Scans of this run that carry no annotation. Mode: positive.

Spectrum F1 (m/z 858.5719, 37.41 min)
207.9261	12
402.2757	5
509.2280	10
651.5112	24
673.5336	100
674.2446	5
691.5770	4
718.5917	4
760.6056	19
771.4364	65
799.5061	13
840.6959	7

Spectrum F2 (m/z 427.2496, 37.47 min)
111.0266	5
128.9886	13
178.9623	20
247.0041	32
261.0509	34
269.1659	100
287.1553	24
329.0974	34
409.3103	8

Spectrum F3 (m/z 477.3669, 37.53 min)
223.2096	5
235.1458	12
253.0826	6
255.0846	11
275.0963	5
278.1470	4
283.1089	5
307.1993	12
323.1709	9
333.9796	10
342.2840	11
362.3016	9
379.7730	5
388.2305	12
392.0258	9
392.9374	8
401.1900	7
405.2596	6
414.7145	9
417.2386	16
418.1884	7
419.2209	5
431.3166	13
432.3657	9
433.2341	6
434.9182	8
441.2494	5
442.2544	6
444.2542	7
445.3046	38
458.3063	5
459.3727	100
460.3038	36
461.4726	7
468.4052	9
469.0753	6

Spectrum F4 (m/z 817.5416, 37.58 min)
209.1486	14
228.2762	9
241.1850	12
300.2777	11
364.1855	12
457.4060	50
466.1891	11
479.4282	7
481.1501	51
489.9836	7
520.5300	7
533.4999	10
550.3813	10
555.5129	13
573.2642	9
595.0786	8
640.6554	13
642.4362	10
676.6309	39
677.5275	26
693.6121	10
719.6279	46
743.8196	9
758.7059	28
761.2690	7
763.5504	9
769.8083	7
773.5442	8
774.6547	30
775.6063	12
781.4412	13
785.2262	11
786.8141	11
789.8718	17
799.5856	64
817.5430	100

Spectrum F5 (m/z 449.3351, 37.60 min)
109.1272	6
111.0649	4
134.0033	6
141.0833	7
179.0975	4
193.1700	4
195.1344	6
221.0833	4
223.0483	4
290.0303	7
293.2571	8
294.7790	13
307.1912	5
311.2615	8
329.3549	5
335.1244	4
338.0079	6
345.2058	10
357.3659	11
361.2285	9
367.1527	4
371.4547	6
374.2411	12
385.3800	4
386.3339	9
388.1749	9
389.3960	9
391.1907	13
393.0902	9
400.3324	7
403.2965	13
404.2910	16
405.3170	5
431.4774	100
432.3961	4
433.2645	21

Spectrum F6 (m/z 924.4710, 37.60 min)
124.9370	15
142.9474	10
509.2023	100
735.4929	4
837.4407	33

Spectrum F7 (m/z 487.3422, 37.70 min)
206.1259	4
208.0235	7
348.2926	32
386.2806	8
404.2939	23
469.3260	67
470.3067	100
471.3563	14
487.3470	37

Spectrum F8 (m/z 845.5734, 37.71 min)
163.1111	43
184.0730	8
219.1734	100
364.1846	23
470.2290	11
662.4802	20
704.4789	3

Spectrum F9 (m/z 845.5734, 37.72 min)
219.2119	8
470.2562	6
526.3869	10
576.3715	3
632.3000	26
687.1112	4
688.3966	100
744.5078	7
786.6165	13
802.6869	7
827.5961	7

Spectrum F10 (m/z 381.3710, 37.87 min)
95.0291	4
121.1175	1
125.0410	2
135.1373	2
137.1458	1
151.0536	2
179.2027	1
191.1694	2
193.1544	1
221.2772	1
233.2965	1
235.2090	1
255.2685	1
269.1681	2
281.2801	2
283.3412	1
293.3436	1
307.2780	1
309.3427	1
321.2333	6
327.3462	1
337.1842	2
363.3228	28
364.2079	3
381.3688	100

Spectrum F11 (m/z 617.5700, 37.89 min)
194.9173	14
197.0565	8
202.9865	8
255.0989	11
279.1664	12
291.0846	7
297.1886	9
331.1788	26
334.1739	100
335.3658	76
355.2719	14
367.3508	46
395.2790	17
438.8638	39
468.1296	15
474.1635	17
507.5175	26
513.5490	5
514.3760	17
519.4492	16
520.9802	38
523.5410	38
527.4741	17
530.3624	13
531.2403	50
539.6138	7
541.3748	11
543.1859	9
554.5596	62
555.3882	27
557.4412	29
599.4970	80
600.3639	40

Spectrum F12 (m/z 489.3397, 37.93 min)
208.0328	4
210.1389	7
292.2159	5
348.2963	26
349.2919	10
350.2919	4
387.3046	3
388.1656	8
405.2004	5
406.2198	27
407.3983	3
470.4742	18
471.3956	100
472.3235	89
473.1824	15

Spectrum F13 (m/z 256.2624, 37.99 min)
116.0011	6
127.0317	4
131.0825	6
135.1603	8
137.0265	5
149.0602	4
151.9967	7
156.1044	4
168.1105	9
171.1779	4
176.1936	4
186.8370	5
193.1362	4
195.2248	5
196.1449	21
200.0891	14
201.0327	9
212.0395	5
214.1614	18
219.1713	9
220.0986	16
221.0124	8
228.0875	9
238.0865	100
239.1248	25

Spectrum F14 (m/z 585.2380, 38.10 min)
211.1397	22
339.9714	14
568.0921	100

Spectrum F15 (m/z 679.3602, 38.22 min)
197.0357	5
261.1402	4
265.0855	4
293.1795	6
334.9400	6
359.3744	5
370.8564	8
399.4629	8
439.2225	4
445.2573	4
454.4399	9
486.4701	10
489.3964	9
496.4878	9
505.1628	4
515.3328	4
536.7897	4
548.5012	6
549.4730	8
551.3173	13
564.2650	13
571.6078	5
577.8046	5
594.1950	11
600.5873	4
605.4008	5
607.5137	5
615.7375	16
616.8567	13
619.3517	30
633.5239	4
635.1216	4
643.4329	4
644.8348	8
661.4108	100
662.3339	41

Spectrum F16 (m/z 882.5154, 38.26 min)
695.4558	9
696.5452	18
697.5355	100
784.6504	4
794.6885	3
795.4862	17
864.4988	4

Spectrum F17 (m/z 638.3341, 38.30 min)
100.0763	7
136.0744	6
159.8017	6
168.1631	6
175.1285	6
274.7371	6
294.9119	7
338.0291	9
347.6751	7
393.0848	8
394.0907	9
483.6891	7
525.1801	13
526.1827	37
581.2429	16
582.2445	100
589.2042	7
597.5623	7
599.3282	5

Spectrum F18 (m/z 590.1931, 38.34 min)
200.1161	4
353.4112	5
365.2896	3
416.2255	4
427.6631	8
433.1604	3
441.4503	5
480.2560	3
485.4556	3
489.5299	3
492.4423	4
495.3342	4
501.2589	3
504.5786	6
505.2502	6
509.0448	3
527.2439	5
530.1827	18
531.5851	7
532.4008	10
534.3902	3
545.4884	15
546.2936	4
555.1804	8
557.8573	4
571.5316	22
572.4059	42
573.4486	100

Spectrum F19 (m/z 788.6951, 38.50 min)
184.0685	6
365.4221	4
431.5059	4
433.4371	5
435.4160	100
506.4166	8
603.4867	3
647.5146	24
690.5491	3
712.6099	7
730.5958	9
745.4069	6
770.6788	5

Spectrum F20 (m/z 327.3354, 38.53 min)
95.0853	3
98.9840	100
128.9538	7
135.0798	4
153.0692	13
164.9198	14
174.9920	15
208.0023	4
224.9766	4
233.0353	21
251.0458	9
251.1513	4
266.9829	5

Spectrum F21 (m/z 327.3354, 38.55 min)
175.0284	3
235.2072	3
250.9009	100
253.1509	6
267.1679	10
268.3121	6
281.2019	23
282.3040	8
283.2073	5
291.0526	4
309.2035	18
310.1867	6

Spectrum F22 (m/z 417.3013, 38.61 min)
170.0623	9
206.0552	24
212.1790	3
278.2645	3
334.2613	50
400.2491	100
401.3964	3
417.3033	28

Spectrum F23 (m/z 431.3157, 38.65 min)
170.0010	9
205.9759	22
208.8557	6
210.9448	6
226.2211	4
228.1779	4
292.2380	5
318.8875	39
320.8487	86
348.2154	52
414.2547	100

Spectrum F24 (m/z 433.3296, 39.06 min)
98.9840	100
208.9524	22
210.9494	27
212.9465	4
320.9184	5
322.9154	4
350.2406	6
416.2884	6

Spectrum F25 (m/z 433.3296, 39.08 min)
141.0469	3
208.9133	8
210.9671	7
293.1889	5
307.2193	4
318.8414	10
320.8430	100
322.0070	4
322.8850	70
350.2504	5
415.3304	5
416.3938	9

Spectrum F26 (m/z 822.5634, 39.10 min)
184.0107	6
681.4767	12
762.6107	4
763.5060	16
779.4489	18
804.5492	100

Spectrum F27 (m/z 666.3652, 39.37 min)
215.1422	3
223.0512	4
271.2049	8
279.1134	9
335.1761	11
433.1525	6
453.1205	9
509.1836	43
565.2458	13
621.3085	100

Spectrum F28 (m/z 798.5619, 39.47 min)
184.0655	13
631.3966	4
639.4921	17
657.5641	27
700.5200	6
727.4662	4
731.1809	4
739.5187	33
755.4155	7
762.4338	5
780.6606	100

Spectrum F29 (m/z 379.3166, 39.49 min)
95.0852	11
97.1011	8
109.1013	10
114.0034	5
114.1276	11
121.1010	7
123.1158	8
138.1579	4
183.0813	5
191.1797	4
202.8746	4
219.9442	4
304.3427	4
308.1468	7
362.2391	4
379.3174	100

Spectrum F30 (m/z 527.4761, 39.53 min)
191.0815	5
221.0095	7
342.4062	6
366.2629	6
367.1386	11
370.4513	7
377.3233	5
383.4614	8
387.2495	6
399.3460	6
417.3524	7
426.1876	7
436.2707	6
437.3449	18
441.9699	26
442.9904	8
444.9734	6
451.0729	8
453.4395	7
455.4200	5
459.9004	5
463.5656	9
464.4806	15
465.4425	5
467.3183	14
469.3142	25
471.2197	9
480.4833	6
481.5395	22
482.4434	35
484.2234	13
491.2924	7
509.3349	100
510.4227	82
511.2870	9
518.7719	29

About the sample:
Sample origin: Mus musculus
Mass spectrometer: LTQ Orbitrap Velos
Preparation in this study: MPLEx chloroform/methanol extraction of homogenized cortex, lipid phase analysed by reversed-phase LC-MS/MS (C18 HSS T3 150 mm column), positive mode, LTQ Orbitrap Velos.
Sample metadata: material: brain cortex; time: 1 days; treatment: West Nile virus E218A mutant; method: LC-MS/MS lipidomics, positive mode, C18 150 mm; strain: C57BL/6J; extract: MPLEx chloroform/methanol, lipid phase
Title: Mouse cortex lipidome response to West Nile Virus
